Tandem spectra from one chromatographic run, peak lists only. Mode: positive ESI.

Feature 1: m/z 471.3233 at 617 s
- 212.234 (67)
- 217.201 (64)
- 223.084 (70)
- 287.153 (64)
- 303.125 (55)
- 335.858 (73)
- 467.542 (91)
- 468.407 (100)
- 468.555 (55)
- 469.306 (58)

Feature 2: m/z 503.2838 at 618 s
- 82.943 (5)
- 151.151 (10)
- 214.117 (6)
- 241.108 (6)
- 399.224 (7)
- 457.278 (27)
- 500.333 (8)
- 501.302 (5)
- 501.340 (23)
- 503.282 (100)

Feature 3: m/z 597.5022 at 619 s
- 200.000 (2)
- 312.325 (3)
- 593.445 (8)
- 593.954 (100)
- 594.451 (77)
- 594.710 (2)
- 594.953 (26)
- 595.463 (8)
- 595.666 (3)

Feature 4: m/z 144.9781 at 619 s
- 121.966 (100)
- 123.966 (2)
- 131.961 (23)

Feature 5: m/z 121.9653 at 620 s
- 109.943 (4)
- 121.966 (100)

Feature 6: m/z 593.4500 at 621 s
- 85.100 (1)
- 113.133 (1)
- 117.090 (1)
- 169.193 (1)
- 311.327 (1)
- 312.266 (1)
- 369.372 (1)
- 590.967 (1)
- 591.495 (2)
- 593.451 (100)

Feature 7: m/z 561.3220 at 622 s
- 124.089 (9)
- 311.328 (8)
- 326.954 (8)
- 408.072 (9)
- 458.286 (8)
- 515.324 (17)
- 559.379 (95)
- 559.515 (54)
- 559.568 (8)
- 561.323 (100)

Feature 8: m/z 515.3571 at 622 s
- 117.090 (6)
- 256.266 (6)
- 272.123 (7)
- 350.278 (5)
- 475.058 (6)
- 512.462 (5)
- 512.525 (6)
- 513.319 (11)
- 513.390 (7)
- 515.357 (100)

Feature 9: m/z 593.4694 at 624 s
- 81.032 (71)
- 127.149 (42)
- 253.292 (77)
- 311.332 (98)
- 341.786 (43)
- 369.379 (58)
- 582.462 (88)
- 590.425 (50)
- 591.371 (44)
- 591.466 (100)

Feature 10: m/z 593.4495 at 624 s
- 85.102 (1)
- 113.133 (1)
- 117.090 (1)
- 311.331 (2)
- 312.773 (1)
- 369.370 (2)
- 448.293 (1)
- 485.455 (1)
- 591.851 (1)
- 593.451 (100)

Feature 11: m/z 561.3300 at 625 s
- 125.097 (6)
- 299.308 (6)
- 346.042 (5)
- 418.988 (5)
- 457.273 (8)
- 515.330 (9)
- 533.304 (6)
- 559.384 (82)
- 559.519 (22)
- 561.326 (100)

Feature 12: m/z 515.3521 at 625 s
- 85.099 (7)
- 89.059 (9)
- 168.042 (9)
- 247.958 (7)
- 260.149 (8)
- 283.271 (7)
- 378.995 (9)
- 513.338 (12)
- 513.488 (9)
- 515.356 (100)

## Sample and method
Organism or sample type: Homo sapiens
Instrument: maXis impact HD
Preparation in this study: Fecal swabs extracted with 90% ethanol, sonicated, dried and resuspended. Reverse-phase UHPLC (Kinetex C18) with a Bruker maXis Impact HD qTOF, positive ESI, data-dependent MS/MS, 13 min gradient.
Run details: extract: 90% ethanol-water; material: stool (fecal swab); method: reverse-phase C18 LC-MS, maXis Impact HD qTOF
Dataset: American Gut Phase 1 - Metabolomics
Tags: human, stool, fecal, metabolome
Repository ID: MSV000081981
